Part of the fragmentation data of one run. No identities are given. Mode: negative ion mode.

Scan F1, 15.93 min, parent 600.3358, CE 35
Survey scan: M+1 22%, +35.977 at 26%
vs, > 50 %: m/z 241.1076, 583.3345
s, 15–50 %: m/z 243.2927, 340.2664, 502.3275, 582.3093
m, 4–15 %: m/z 197.0446, 453.2780, 564.1494, 581.2646

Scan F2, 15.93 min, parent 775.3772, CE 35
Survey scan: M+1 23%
vs, > 50 %: m/z 501.2560, 626.4268, 758.3874
s, 15–50 %: m/z 255.1843, 529.4788, 757.3893
m, 4–15 %: m/z 237.1548, 352.2056, 685.0477, 731.4636

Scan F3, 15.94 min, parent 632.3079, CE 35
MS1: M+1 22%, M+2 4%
vs, > 50 %: m/z 597.3137, 598.3759, 614.3615, 615.3740
m, 4–15 %: m/z 587.2622, 616.4373
w, ≤ 4 %: m/z 449.3685, 518.6013, 542.8606, 564.5917

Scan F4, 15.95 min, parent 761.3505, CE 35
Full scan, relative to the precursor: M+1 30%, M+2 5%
vs, > 50 %: m/z 743.4042, 744.4079
s, 15–50 %: m/z 726.3575, 727.4611
m, 4–15 %: m/z 597.3860, 598.3635, 600.3863, 615.4156, 633.4077, 725.3066

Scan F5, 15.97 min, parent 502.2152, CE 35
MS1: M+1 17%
vs, > 50 %: m/z 484.2208
m, 4–15 %: m/z 369.2596, 466.2707, 467.3391

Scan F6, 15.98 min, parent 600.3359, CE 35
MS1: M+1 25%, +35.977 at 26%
vs, > 50 %: m/z 241.1887, 583.4736
s, 15–50 %: m/z 340.2446, 502.1949, 582.4184
m, 4–15 %: m/z 244.2570, 358.1231, 453.4203, 564.0746, 581.4096

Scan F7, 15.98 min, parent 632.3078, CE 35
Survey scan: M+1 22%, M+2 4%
vs, > 50 %: m/z 597.4144, 614.3678
w, ≤ 4 %: m/z 290.2792, 465.3105, 517.2768, 586.2185, 596.1884, 615.4413

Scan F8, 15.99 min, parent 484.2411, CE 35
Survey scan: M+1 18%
vs, > 50 %: m/z 355.2836
s, 15–50 %: m/z 337.1531, 369.2222, 467.3456
m, 4–15 %: m/z 294.3174, 352.2032, 449.2897, 466.3377
w, ≤ 4 %: m/z 309.2744, 440.5002

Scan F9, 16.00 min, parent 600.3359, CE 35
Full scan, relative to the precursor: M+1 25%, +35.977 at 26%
vs, > 50 %: m/z 241.1379, 340.1923, 583.3682
s, 15–50 %: m/z 243.2430, 582.3902
m, 4–15 %: m/z 196.9860, 259.2416, 384.1796, 453.3750, 584.5267

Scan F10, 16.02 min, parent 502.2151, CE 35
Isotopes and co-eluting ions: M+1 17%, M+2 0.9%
vs, > 50 %: m/z 484.2356
m, 4–15 %: m/z 369.3028, 466.2574, 467.2641

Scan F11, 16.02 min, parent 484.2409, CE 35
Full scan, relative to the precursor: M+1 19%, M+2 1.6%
vs, > 50 %: m/z 355.2768
s, 15–50 %: m/z 337.1777, 369.3178, 467.2202
m, 4–15 %: m/z 227.1656, 293.3077, 294.3157, 309.3516, 449.2639, 466.3405

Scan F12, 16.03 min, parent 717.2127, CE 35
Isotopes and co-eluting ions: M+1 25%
vs, > 50 %: m/z 292.2055, 343.1870, 490.1581, 619.4753, 698.6534
s, 15–50 %: m/z 361.1922, 379.2377, 618.8752, 698.0162, 699.4327

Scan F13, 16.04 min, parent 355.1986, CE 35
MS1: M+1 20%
vs, > 50 %: m/z 337.3063
m, 4–15 %: m/z 126.9954, 145.0771, 209.1991, 311.2014
w, ≤ 4 %: m/z 198.1063, 293.2275, 312.0388, 319.2397

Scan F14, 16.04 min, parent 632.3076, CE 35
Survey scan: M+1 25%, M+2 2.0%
vs, > 50 %: m/z 598.3502, 615.3361
s, 15–50 %: m/z 597.3851, 614.3994
m, 4–15 %: m/z 587.0081
w, ≤ 4 %: m/z 291.2465, 449.3296, 496.5366, 542.9973, 616.4597

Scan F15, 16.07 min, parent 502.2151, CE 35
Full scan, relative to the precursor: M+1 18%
vs, > 50 %: m/z 484.2326
m, 4–15 %: m/z 369.2694, 466.2521, 467.2607

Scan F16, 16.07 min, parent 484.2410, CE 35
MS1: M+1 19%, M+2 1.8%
vs, > 50 %: m/z 355.3470
s, 15–50 %: m/z 337.2194, 369.3502, 467.3106
m, 4–15 %: m/z 238.0435, 294.2903, 449.2567, 466.3249
w, ≤ 4 %: m/z 227.1439, 448.1547

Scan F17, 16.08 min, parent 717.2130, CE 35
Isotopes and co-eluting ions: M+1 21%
vs, > 50 %: m/z 292.1722, 343.1827, 490.1959, 619.3126
s, 15–50 %: m/z 299.2225, 698.4138, 699.5806
m, 4–15 %: m/z 379.2533, 471.9579, 626.6060

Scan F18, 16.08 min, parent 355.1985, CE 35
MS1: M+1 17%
vs, > 50 %: m/z 337.2989
s, 15–50 %: m/z 144.9120
m, 4–15 %: m/z 126.9567, 127.9621, 209.1340, 311.2769
w, ≤ 4 %: m/z 242.2473, 312.0204

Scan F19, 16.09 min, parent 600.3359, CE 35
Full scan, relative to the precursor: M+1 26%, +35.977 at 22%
vs, > 50 %: m/z 241.1254, 340.2144, 583.4170
s, 15–50 %: m/z 243.2835, 582.4341, 584.3649
m, 4–15 %: m/z 197.0211, 242.2296, 453.4085, 555.1323

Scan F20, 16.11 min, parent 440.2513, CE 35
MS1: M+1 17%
vs, > 50 %: m/z 325.3396, 422.3016
s, 15–50 %: m/z 210.0979, 211.2182, 228.1217
m, 4–15 %: m/z 183.9901, 371.8706, 382.2565, 394.0971
w, ≤ 4 %: m/z 355.2389

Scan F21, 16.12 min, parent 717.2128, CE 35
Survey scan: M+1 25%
vs, > 50 %: m/z 343.2164, 490.1653, 619.2081
s, 15–50 %: m/z 292.1444, 379.1191, 698.4872
m, 4–15 %: m/z 360.9900, 471.9431, 680.8179, 699.4093

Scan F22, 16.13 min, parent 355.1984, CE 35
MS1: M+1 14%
vs, > 50 %: m/z 337.3345
m, 4–15 %: m/z 127.0690, 145.0359, 209.1095, 311.2949, 311.9044
w, ≤ 4 %: m/z 128.0134, 198.1303, 242.1495, 293.1858

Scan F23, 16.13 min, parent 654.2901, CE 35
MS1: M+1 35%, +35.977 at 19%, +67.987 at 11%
vs, > 50 %: m/z 636.3868
s, 15–50 %: m/z 619.4658
m, 4–15 %: m/z 281.1439, 618.3547
w, ≤ 4 %: m/z 586.1020

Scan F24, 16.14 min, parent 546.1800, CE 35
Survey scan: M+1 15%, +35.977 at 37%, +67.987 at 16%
vs, > 50 %: m/z 528.2510
s, 15–50 %: m/z 510.1782, 511.3378
m, 4–15 %: m/z 400.2611, 413.2621, 507.3311, 527.6070
w, ≤ 4 %: m/z 397.2006, 466.3701, 508.0952

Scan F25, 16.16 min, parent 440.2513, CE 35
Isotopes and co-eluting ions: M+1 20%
vs, > 50 %: m/z 325.3167, 422.2745
s, 15–50 %: m/z 210.1647, 211.0996, 228.1118
m, 4–15 %: m/z 184.0142, 307.3202, 355.4093
w, ≤ 4 %: m/z 337.1483, 402.3550

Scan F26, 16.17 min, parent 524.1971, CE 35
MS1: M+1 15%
vs, > 50 %: m/z 506.2726
m, 4–15 %: m/z 391.1955, 409.2573, 488.2507, 489.2535
w, ≤ 4 %: m/z 378.2576, 392.2410, 507.3477

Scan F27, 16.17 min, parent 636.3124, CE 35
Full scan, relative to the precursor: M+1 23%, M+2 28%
vs, > 50 %: m/z 600.4352
s, 15–50 %: m/z 618.3289
m, 4–15 %: m/z 507.4030, 524.0118, 546.1916, 579.0080, 590.4170, 592.4690, 599.7048, 617.3668

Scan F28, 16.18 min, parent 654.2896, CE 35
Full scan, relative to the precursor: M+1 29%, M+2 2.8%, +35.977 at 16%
vs, > 50 %: m/z 636.4083
s, 15–50 %: m/z 619.4312
m, 4–15 %: m/z 539.3482, 618.3609
w, ≤ 4 %: m/z 281.2903, 607.8457, 632.8124

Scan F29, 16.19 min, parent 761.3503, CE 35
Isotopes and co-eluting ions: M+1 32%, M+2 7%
vs, > 50 %: m/z 743.4389, 744.4260
s, 15–50 %: m/z 597.4679, 598.4415, 726.3786, 727.4608
m, 4–15 %: m/z 614.3880, 615.3926, 632.3823, 633.3740

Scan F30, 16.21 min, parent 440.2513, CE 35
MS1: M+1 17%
vs, > 50 %: m/z 325.2986, 422.3003
s, 15–50 %: m/z 210.1844, 211.2013, 228.1758
m, 4–15 %: m/z 184.1367, 307.3221, 372.1217
w, ≤ 4 %: m/z 394.1829, 402.3994

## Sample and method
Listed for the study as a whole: food metagenome, blank sample
MS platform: LTQ-FT (Thermo Fisher Scientific)
This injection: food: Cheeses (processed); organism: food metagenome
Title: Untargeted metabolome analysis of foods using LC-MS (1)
